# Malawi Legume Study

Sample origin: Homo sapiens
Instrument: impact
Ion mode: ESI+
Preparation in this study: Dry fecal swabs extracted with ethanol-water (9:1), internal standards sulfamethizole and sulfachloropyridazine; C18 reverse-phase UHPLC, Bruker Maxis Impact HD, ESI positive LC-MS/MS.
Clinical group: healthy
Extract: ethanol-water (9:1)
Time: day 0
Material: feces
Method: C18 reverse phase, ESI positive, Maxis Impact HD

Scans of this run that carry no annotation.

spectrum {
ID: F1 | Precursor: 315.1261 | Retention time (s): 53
105.0369=7
108.0532=7
136.0746=5
136.9331=5
149.0622=100
150.0600=19
150.9673=6
151.0278=5
163.0338=6
190.9574=7
215.1306=7
223.9350=7
236.9717=6
255.1733=6
262.9793=5
269.0176=12
277.9196=7
285.9214=6
291.0479=6
295.1339=6
297.0274=6
313.2577=6
}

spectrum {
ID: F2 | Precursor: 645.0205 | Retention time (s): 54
211.0035=70
286.9537=47
311.0560=60
341.9708=64
346.8842=72
375.9996=64
380.9088=51
391.0909=64
395.8766=60
407.1035=47
410.2329=49
420.3506=62
458.9288=60
472.9875=49
484.7339=51
486.8831=53
516.5309=57
525.4821=60
539.4853=68
563.4047=49
606.7808=53
645.0204=100
}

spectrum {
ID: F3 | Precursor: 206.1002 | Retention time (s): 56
118.0646=8
132.0816=7
144.0802=13
146.0591=33
147.0629=4
170.0576=5
188.0703=100
189.0714=12
}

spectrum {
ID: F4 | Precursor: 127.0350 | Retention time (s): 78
83.0777=17
84.9616=100
97.0281=16
102.9682=12
110.0322=10
115.0127=14
}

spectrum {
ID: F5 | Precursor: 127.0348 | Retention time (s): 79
81.0182=5
82.0108=3
84.8788=3
84.9604=30
108.0451=8
109.0344=5
109.0635=7
120.9803=10
127.0375=100
}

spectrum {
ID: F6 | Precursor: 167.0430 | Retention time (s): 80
81.0352=6
84.9612=100
102.9699=24
120.0804=8
125.0482=10
125.9906=6
143.0294=6
143.9977=12
144.0156=10
145.0596=6
162.0080=14
}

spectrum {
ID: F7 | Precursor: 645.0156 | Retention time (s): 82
216.8960=58
284.8780=56
333.1440=56
350.8163=64
372.8726=72
383.8898=67
384.0092=50
422.2843=56
431.3387=100
433.8450=72
476.0655=78
499.9871=61
502.0086=64
518.0038=64
526.5292=69
538.6675=56
573.8879=75
585.2445=53
586.1913=53
589.5325=78
593.3439=58
596.2221=69
}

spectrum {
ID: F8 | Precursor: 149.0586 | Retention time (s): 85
77.0395=5
99.0436=7
105.0348=7
110.0158=6
115.9594=5
122.0229=7
122.0997=8
126.9991=6
130.0858=6
131.9949=9
135.0317=7
137.0273=8
147.0376=7
149.0605=100
}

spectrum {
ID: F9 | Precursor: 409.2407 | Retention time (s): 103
126.0528=25
144.0944=9
151.1259=7
167.1203=14
176.9987=7
195.0243=10
215.1421=44
251.0623=7
256.0507=7
264.0023=7
282.9442=7
312.1947=51
313.1848=7
314.2015=7
314.9358=10
317.9725=10
333.0136=10
335.0302=7
349.1318=7
368.8879=9
378.0531=11
409.2465=100
}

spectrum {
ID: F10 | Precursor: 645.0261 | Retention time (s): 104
125.0263=37
153.0289=30
218.0778=26
252.8371=21
265.1184=33
329.1658=28
376.4327=30
388.8507=27
402.8871=21
423.1406=23
459.9750=29
462.8789=38
462.9994=41
466.8650=40
489.8405=22
520.9922=24
543.8090=22
592.8802=30
593.4509=31
606.9359=24
637.7722=29
645.0225=100
}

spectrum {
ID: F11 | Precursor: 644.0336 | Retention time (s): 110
181.0840=44
186.0764=58
207.9830=58
218.1063=44
300.8985=58
304.8955=51
333.9933=49
346.0403=51
374.9491=69
379.9158=56
394.8412=47
401.9227=73
410.8093=51
435.4705=82
448.9998=51
453.9189=47
479.2747=73
480.4436=49
510.9930=51
519.1488=51
541.2070=100
556.8625=62
}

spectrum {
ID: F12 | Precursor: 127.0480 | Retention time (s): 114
84.9597=100
86.9567=35
97.0260=48
99.0004=35
108.0460=81
109.0295=31
110.0611=48
120.9816=42
}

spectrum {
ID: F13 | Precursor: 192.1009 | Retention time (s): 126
92.0586=3
107.0516=5
133.0766=5
134.0558=4
144.9865=5
145.0214=5
146.0335=8
147.0516=4
149.0776=3
167.9746=10
168.9440=5
169.0715=4
170.0375=7
174.0208=4
183.0141=5
186.9355=5
192.1009=100
}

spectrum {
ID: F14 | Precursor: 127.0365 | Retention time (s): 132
84.9593=14
85.0468=7
102.9602=5
103.9478=6
108.0439=6
114.0253=9
127.0393=100
}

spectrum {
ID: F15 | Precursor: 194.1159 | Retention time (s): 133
107.9246=8
119.0294=12
127.0185=10
135.0474=22
146.0565=7
152.0338=9
153.0210=6
156.0122=8
161.0587=8
165.0560=5
166.0647=13
170.9748=9
174.8642=7
179.9869=7
182.0246=17
182.9661=10
184.0152=11
189.9910=6
190.9794=9
191.0153=7
192.0420=10
194.1187=100
}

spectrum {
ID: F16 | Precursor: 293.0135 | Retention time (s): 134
189.9930=5
190.8463=5
203.9168=9
205.9940=6
219.0182=6
219.1164=7
224.0193=7
224.0510=8
248.0521=5
254.8686=5
261.9882=17
289.1164=6
290.0080=6
293.0123=100
}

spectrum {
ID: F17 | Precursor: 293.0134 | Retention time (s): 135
107.9666=3
126.0519=4
195.0181=3
209.0369=3
232.9718=3
235.1085=2
237.1040=3
241.0040=3
244.1507=3
249.1571=5
251.0328=3
265.0740=3
269.0424=4
269.0738=3
291.0109=3
293.0122=100
}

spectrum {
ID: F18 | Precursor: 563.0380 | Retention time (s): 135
116.0702=8
145.0280=5
156.0080=5
209.0718=5
271.0347=5
273.0215=5
291.1191=5
292.0033=5
292.9656=5
293.0135=100
294.0161=14
295.0006=7
295.9995=5
311.0258=17
363.0147=9
427.6662=4
429.5189=4
458.1937=4
}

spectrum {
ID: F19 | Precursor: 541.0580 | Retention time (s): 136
156.0122=34
173.0399=4
224.0978=4
237.0004=6
271.0342=100
271.0751=5
272.0347=11
273.0294=7
273.9738=4
295.9659=4
323.9924=5
345.0609=4
357.0305=4
378.4295=6
419.9241=4
420.4746=5
439.2708=4
453.4998=6
499.0753=6
502.9013=5
}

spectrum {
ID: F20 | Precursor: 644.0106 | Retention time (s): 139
212.0959=9
216.1495=9
228.9587=11
262.9490=8
318.9359=9
327.9902=10
339.2266=10
342.1168=8
366.2946=8
366.9232=9
439.9855=9
489.9730=12
514.0796=11
520.9763=9
539.2391=9
553.0342=11
557.3610=9
601.8843=9
624.0352=11
630.5801=9
642.0637=9
644.0126=100
}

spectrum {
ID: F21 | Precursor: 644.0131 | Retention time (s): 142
124.9922=10
243.9818=11
248.9283=9
333.0244=7
366.9269=7
372.1257=6
373.9751=6
390.2664=9
407.9371=6
431.5280=8
431.9547=8
444.0560=7
451.0688=6
492.1583=8
493.8744=10
502.8109=6
531.5431=8
560.3679=6
562.6095=7
613.7836=10
622.0389=8
644.0140=100
}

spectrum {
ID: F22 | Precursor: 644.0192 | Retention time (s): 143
216.0458=6
224.9133=8
266.1135=6
299.0047=6
317.1937=10
366.8746=6
428.9028=8
433.8618=7
454.6780=7
492.4887=11
503.3436=6
506.5161=7
546.0168=6
553.0579=9
558.2045=6
565.8884=7
575.5515=7
587.0764=7
587.7276=6
601.4882=7
642.2808=6
644.0111=100
}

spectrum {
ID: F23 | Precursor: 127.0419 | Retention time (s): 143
84.9611=10
100.0757=5
102.9714=5
109.0283=7
110.0590=11
116.0034=6
120.9822=5
121.9566=6
127.0388=100
}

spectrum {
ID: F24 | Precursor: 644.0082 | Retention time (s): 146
158.0038=7
243.8309=7
272.0610=7
325.1199=5
339.2225=5
406.8245=5
427.4171=7
468.5192=8
473.0631=5
498.3496=9
505.5330=7
524.2204=6
530.8823=7
543.9152=6
545.0015=5
552.7969=5
560.8844=7
568.9514=6
575.8438=7
592.0016=8
623.0410=6
644.0128=100
}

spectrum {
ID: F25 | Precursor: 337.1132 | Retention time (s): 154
89.0602=69
132.0842=52
162.0205=45
163.0717=40
207.0338=55
212.9553=62
223.0109=59
231.1809=52
234.0350=43
244.9857=59
246.9851=52
248.9768=55
263.0005=100
272.1798=79
280.0409=48
296.1151=48
303.8907=50
313.0531=93
316.0508=67
331.9910=90
335.2056=38
}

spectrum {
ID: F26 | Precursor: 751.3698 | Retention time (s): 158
122.0623=10
126.0579=26
127.0449=10
138.0557=51
168.0656=81
169.0701=13
186.0753=28
188.9577=11
199.1804=15
204.0892=48
205.0907=18
227.1586=12
366.1392=100
367.1438=21
388.3474=13
427.2239=10
545.2936=34
546.3000=20
581.6694=10
615.9650=10
670.3425=15
751.3752=10
}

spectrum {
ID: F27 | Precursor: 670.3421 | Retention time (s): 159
114.0553=9
126.0573=10
138.0538=36
168.0651=30
186.0747=17
187.0835=11
194.0546=8
204.0860=100
212.9016=8
234.1075=9
407.1700=8
466.3033=8
504.0511=11
515.9710=8
530.8403=9
545.0503=14
545.2883=15
546.2902=10
569.2187=9
587.9299=9
589.8272=9
622.0344=29
}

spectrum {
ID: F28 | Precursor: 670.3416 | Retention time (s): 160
125.9858=10
126.0541=13
127.0234=9
138.0561=20
168.0186=9
168.0648=32
186.0735=24
199.1063=22
204.0859=100
205.0945=23
246.1407=10
354.3572=10
366.1142=8
410.3948=9
413.9873=11
512.5679=9
516.9273=10
545.2987=34
546.2940=15
548.9163=11
563.8857=10
595.2281=12
}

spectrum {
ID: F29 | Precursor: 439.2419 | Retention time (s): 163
119.0497=8
129.1417=9
147.0449=100
147.9892=6
148.0491=20
155.1182=11
162.8853=7
186.1231=6
204.1032=79
205.1001=7
207.9310=6
274.1920=8
275.1786=41
292.2007=98
293.1988=11
310.1271=6
350.7977=6
350.9807=6
378.3027=6
388.8702=7
414.8326=6
439.2405=61
}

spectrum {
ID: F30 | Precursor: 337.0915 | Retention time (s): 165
84.9590=60
97.0330=60
173.0117=67
178.1185=51
188.0689=69
197.0476=91
201.0654=51
206.8649=49
210.0244=58
215.0604=67
217.0733=53
220.0226=60
222.2035=100
245.9140=51
252.1656=58
255.9755=53
261.0326=71
299.0833=69
304.8704=56
314.9354=76
324.1309=62
334.2299=87
}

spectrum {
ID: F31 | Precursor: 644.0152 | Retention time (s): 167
188.9849=10
204.0946=8
292.2030=10
334.0966=9
375.2576=8
378.0449=8
414.0723=10
428.0283=10
440.7265=9
471.8559=12
474.1571=8
477.5642=8
511.6784=11
532.5375=9
559.0812=11
560.8750=8
578.9659=9
581.2529=10
585.0814=8
602.0212=9
641.8171=10
644.0095=100
}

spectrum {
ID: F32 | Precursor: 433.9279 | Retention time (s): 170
147.0446=100
203.1169=10
204.1004=35
237.0431=6
243.1310=11
258.1547=6
267.0880=11
273.0043=7
273.1034=7
275.1761=18
280.8666=9
291.0666=6
292.2009=48
305.6698=7
313.1613=8
318.9304=8
319.9485=9
329.9486=6
348.1314=8
356.2450=7
392.0685=8
396.8514=8
}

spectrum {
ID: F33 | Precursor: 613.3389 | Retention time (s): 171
84.0802=6
256.9133=6
302.9823=5
309.9825=6
317.1287=5
322.2123=5
339.2217=6
349.2251=6
418.8526=8
482.7231=7
496.2784=6
502.5147=8
503.0156=5
516.4795=9
532.8994=6
534.3262=7
562.3316=8
564.2979=6
566.0951=5
590.5521=6
597.1551=6
613.3436=100
}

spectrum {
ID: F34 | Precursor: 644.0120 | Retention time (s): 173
215.1559=11
222.9348=8
246.0804=8
294.2033=13
337.0955=7
362.8188=10
441.4758=7
444.9355=9
448.9112=7
458.4854=7
470.0603=8
501.8806=12
506.4068=9
522.9866=10
540.1855=7
546.4232=7
565.2598=11
601.9824=11
610.3283=9
621.9789=9
641.0192=9
644.0079=100
}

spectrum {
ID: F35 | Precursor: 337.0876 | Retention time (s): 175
86.0955=58
113.9490=72
133.0851=86
158.0223=89
159.1110=44
161.9867=78
177.0498=64
187.0063=81
194.0870=53
214.8689=64
233.1689=83
233.9628=100
257.0159=50
272.9942=86
289.0853=58
290.1227=69
296.9247=75
303.1560=75
310.8926=61
312.9660=64
324.0189=56
335.1835=56
}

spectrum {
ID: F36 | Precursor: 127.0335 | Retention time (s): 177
84.9600=100
105.0019=12
113.0174=10
114.0270=13
116.9702=9
120.9809=12
}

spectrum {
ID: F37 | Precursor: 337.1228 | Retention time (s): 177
116.0733=50
117.9995=100
187.9933=100
200.9938=72
225.9524=58
227.1082=78
233.1651=67
244.9572=83
249.1704=72
271.0823=44
279.1178=67
285.9399=47
295.0030=78
296.1010=56
316.1570=83
331.2124=53
}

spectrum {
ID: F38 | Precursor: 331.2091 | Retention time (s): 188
86.0979=8
89.0613=6
105.0349=6
111.0471=8
118.0042=8
120.0195=11
126.0961=12
130.0623=7
137.0588=7
146.9970=9
149.0595=24
179.0161=9
187.1149=7
197.0192=6
204.9966=8
223.0912=8
266.9016=14
275.0078=8
282.9707=7
292.9404=10
329.1893=17
331.2066=100
}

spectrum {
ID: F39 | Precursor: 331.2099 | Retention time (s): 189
84.9593=4
102.9950=4
117.0704=4
125.0985=3
141.0984=5
149.0597=28
170.9221=4
201.0018=4
246.9912=4
248.9000=5
255.0140=4
261.0407=4
290.9008=4
299.0132=3
299.8232=4
303.9119=4
305.0746=4
318.9946=4
327.0053=5
329.1919=9
329.6594=6
331.2080=100
}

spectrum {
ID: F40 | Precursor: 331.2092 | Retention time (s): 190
90.0541=2
106.0374=2
149.0589=11
150.0635=2
158.0139=2
169.0922=2
187.0521=2
197.0213=2
220.2132=2
240.0892=2
267.9370=2
281.9940=2
284.9841=4
290.9372=2
302.9664=2
304.3652=2
306.1535=2
307.9898=3
318.9045=3
318.9613=2
329.1965=6
331.2081=100
}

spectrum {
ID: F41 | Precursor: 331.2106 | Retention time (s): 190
99.0874=2
149.0582=13
150.0644=3
153.1230=3
186.0913=2
187.1120=1
191.0237=2
194.9501=1
199.0720=1
234.9326=2
235.0840=3
257.1690=2
264.0833=1
264.9635=1
283.1449=2
289.9763=2
295.9893=2
311.3030=2
317.1282=1
318.0838=1
329.1927=10
331.2100=100
}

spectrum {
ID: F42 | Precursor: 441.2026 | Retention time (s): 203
89.1080=7
109.0747=8
145.0291=19
177.0532=100
178.0582=10
207.1394=9
265.1549=29
266.9565=13
285.0615=8
289.9297=10
291.1258=9
311.0096=9
342.0112=8
353.9108=8
359.2518=8
379.1303=11
391.0066=9
398.0762=8
427.0017=8
427.4684=8
438.9853=8
441.2002=55
}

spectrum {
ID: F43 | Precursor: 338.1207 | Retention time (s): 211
85.0693=62
112.9930=77
167.9992=56
196.9647=68
206.9842=88
214.0449=62
228.9474=100
250.0694=47
250.9982=74
261.0061=59
266.8626=68
271.1369=100
276.9759=71
278.1170=71
279.1161=65
281.0158=94
317.0246=50
331.2174=79
335.8671=71
336.1576=68
}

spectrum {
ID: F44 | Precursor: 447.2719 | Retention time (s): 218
81.0676=7
142.0774=7
149.0530=7
180.9789=6
181.0385=7
184.8496=6
206.9271=7
244.9123=8
258.0796=7
261.0764=9
275.8889=8
313.1868=11
359.2597=8
380.0388=9
388.8699=8
402.9703=14
416.9576=9
435.2641=8
435.7624=7
438.3385=11
444.3288=9
447.2758=100
}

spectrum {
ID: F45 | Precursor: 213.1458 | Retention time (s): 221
81.0702=5
84.9619=8
87.0440=4
125.9855=7
142.9998=5
143.9969=11
150.0627=5
162.0091=3
167.9513=4
167.9897=6
170.9413=4
175.0483=6
178.1024=7
180.0546=5
182.9093=4
189.0855=5
194.8240=5
195.1344=5
198.1354=6
200.0717=6
210.0194=11
213.1458=100
}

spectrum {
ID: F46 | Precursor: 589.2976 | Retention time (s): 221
159.0985=9
210.1114=12
304.0078=6
326.8968=7
343.1646=100
344.1693=7
379.2542=7
382.2446=6
399.8010=9
419.0879=6
438.2029=6
465.2261=6
467.2382=10
484.0468=6
499.9960=10
521.9818=6
528.9226=6
540.6777=6
544.2357=7
574.2791=6
574.3539=7
589.3036=11
}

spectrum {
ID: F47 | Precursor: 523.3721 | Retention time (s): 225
80.8884=9
89.0574=8
172.0985=10
179.1292=8
185.1288=11
202.0397=8
206.1125=8
219.0213=12
280.9766=10
323.8819=8
327.8265=9
332.1695=8
337.9265=10
341.2892=14
363.0276=10
368.0595=8
455.9825=8
458.1461=12
469.3373=15
487.3573=8
506.4105=11
523.3763=100
}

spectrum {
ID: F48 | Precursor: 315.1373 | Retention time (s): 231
149.0602=100
150.0438=7
168.0799=6
182.0673=7
199.0625=6
211.0892=7
212.0920=12
215.9513=7
227.1242=9
231.0596=7
243.9077=6
251.1860=7
257.1165=6
265.0872=8
269.1284=11
272.1110=17
278.0681=7
282.0736=8
287.1409=13
288.1516=6
299.1334=15
307.0824=9
}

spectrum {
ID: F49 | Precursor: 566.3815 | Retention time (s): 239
83.0120=10
121.0842=11
159.0797=23
163.0214=10
213.1618=13
223.1532=10
239.1751=10
241.1142=11
243.0206=10
243.0573=16
268.8930=12
339.2750=11
359.4087=13
411.2162=14
492.9304=10
495.3141=26
500.2703=10
503.5777=10
548.3594=20
549.3687=10
563.5223=14
566.3779=100
}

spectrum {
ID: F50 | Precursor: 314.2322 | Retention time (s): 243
84.9382=6
85.0299=27
105.0363=9
143.0856=8
149.0253=7
149.0602=100
150.0645=10
180.1102=7
182.0896=7
184.9975=6
207.1299=7
215.1242=6
217.0830=6
235.1647=7
249.0759=9
251.1136=6
255.1530=15
266.0789=9
267.1277=6
288.9665=7
312.2554=7
314.2316=89
}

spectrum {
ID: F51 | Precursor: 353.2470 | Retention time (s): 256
143.0865=13
145.1003=11
169.1010=8
170.1069=8
183.1174=9
185.1327=7
196.1258=8
209.1320=10
225.1623=8
227.1404=8
235.1479=13
245.1537=40
246.1569=5
253.1605=10
271.1691=29
297.1841=17
298.1894=6
311.1982=6
317.2258=10
335.2370=28
336.2415=6
353.2463=100
}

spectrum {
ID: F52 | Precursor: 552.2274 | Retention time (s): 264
109.1056=10
163.1461=10
231.0233=10
269.1705=10
301.1578=11
307.0417=10
395.2274=24
396.2327=15
405.1214=11
413.1887=10
413.2383=57
431.2458=31
432.2497=14
474.3325=10
493.1855=13
494.1919=11
497.3486=10
506.0620=13
511.1981=45
512.2125=14
529.2111=100
530.2172=27
}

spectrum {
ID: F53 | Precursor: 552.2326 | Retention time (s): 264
183.1149=9
254.2147=9
270.1057=8
322.0840=10
353.0276=7
372.1554=7
395.2264=18
413.2359=54
414.2498=7
431.2483=25
491.1567=8
493.1921=21
497.3392=8
498.3033=8
511.2048=35
512.2062=13
520.9991=9
528.8848=8
529.2131=100
530.2189=15
532.3810=11
537.5903=10
}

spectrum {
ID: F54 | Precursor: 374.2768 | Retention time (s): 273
145.1013=5
159.1169=6
199.1478=5
213.1632=6
227.1792=4
239.1793=9
245.1527=8
254.2033=6
337.2524=6
355.2631=100
356.2665=28
374.2771=9
}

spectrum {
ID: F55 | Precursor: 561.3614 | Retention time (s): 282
162.9167=6
174.0324=8
201.1662=6
238.1257=6
244.9398=7
291.1888=6
302.1369=7
318.3604=5
367.3269=7
399.0767=5
415.0338=8
422.1629=7
430.8453=7
442.9938=7
447.1561=6
453.1154=7
457.0976=9
465.1130=5
491.3034=6
497.2131=9
505.0799=8
561.3642=100
}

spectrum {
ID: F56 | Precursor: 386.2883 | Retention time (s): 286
86.0961=6
95.0842=7
101.0637=5
116.0706=8
133.0628=5
183.1767=5
195.0989=5
199.9584=5
213.0911=5
216.9006=8
218.2100=11
237.1565=8
247.7696=5
273.9478=5
295.0831=7
306.1736=6
324.1039=6
327.1789=5
327.9402=6
341.1431=5
377.9675=6
386.2884=100
}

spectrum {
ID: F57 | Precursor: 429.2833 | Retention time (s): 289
138.9173=9
145.1019=7
147.0893=8
177.1220=8
180.9168=9
232.1118=7
242.0307=8
272.8510=8
307.0014=9
315.0139=9
342.9527=14
355.0011=9
356.2657=15
360.1526=10
370.8988=12
371.2655=7
377.1549=11
378.0025=8
388.9751=8
395.9820=7
413.3141=8
429.2813=100
}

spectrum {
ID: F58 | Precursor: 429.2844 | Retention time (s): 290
99.0802=5
158.0138=5
163.1279=6
167.0389=5
170.0796=5
175.0914=5
211.1308=5
253.1935=7
257.2441=5
303.1573=6
329.2068=5
344.8397=5
348.1730=5
353.0522=5
391.0911=6
392.0447=5
407.4945=7
413.3050=23
414.3000=8
420.4543=7
427.2133=5
429.2828=100
}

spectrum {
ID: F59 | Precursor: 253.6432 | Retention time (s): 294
119.0837=5
149.0795=9
160.0860=6
161.1341=8
173.1128=8
178.1006=5
181.0878=7
187.1057=10
191.9808=5
196.1144=5
203.9029=7
206.1142=11
215.1180=9
220.1217=7
224.0977=5
224.1259=100
233.1304=64
235.2025=6
240.1768=5
242.1424=13
245.1392=6
251.1409=7
}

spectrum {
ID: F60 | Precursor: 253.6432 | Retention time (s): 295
135.1118=6
136.0479=10
151.1194=7
161.1029=10
170.0751=7
172.0943=7
178.0483=5
178.1007=6
194.0941=7
205.1203=9
206.1117=9
210.1250=6
215.0742=7
215.1181=26
224.1263=100
227.1311=10
231.8528=6
233.1320=56
242.1046=7
242.1336=15
246.0543=5
251.1389=6
}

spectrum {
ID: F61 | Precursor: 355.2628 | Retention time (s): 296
77.0259=7
85.0673=7
93.0715=8
133.1042=5
145.0864=6
151.1144=8
159.1190=15
166.0274=6
171.0428=7
221.1546=9
225.1820=5
229.1990=7
241.1450=5
242.1660=6
252.1412=7
259.1643=5
276.9367=5
294.0230=7
324.1375=10
337.2551=31
352.0617=6
355.2616=100
}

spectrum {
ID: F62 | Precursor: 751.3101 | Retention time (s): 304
98.9968=5
104.0532=6
213.0345=8
228.1460=6
248.1639=6
263.1646=7
274.1219=5
336.1898=6
351.1819=5
405.0879=6
419.1173=6
433.1098=5
437.1919=100
438.1945=41
439.1871=10
447.1636=6
487.2045=5
585.0491=8
630.2297=6
679.0388=7
699.4885=7
699.9957=5
}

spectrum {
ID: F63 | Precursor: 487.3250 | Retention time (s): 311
90.9760=11
143.0804=6
149.0608=6
149.1306=8
158.9094=7
162.0924=7
162.1123=12
187.0596=6
299.2509=8
301.9449=7
357.2778=11
361.1682=10
411.2308=7
427.9978=11
429.2004=8
430.2126=13
431.2465=11
435.2020=7
447.2123=7
449.2754=13
460.1735=10
487.3261=100
}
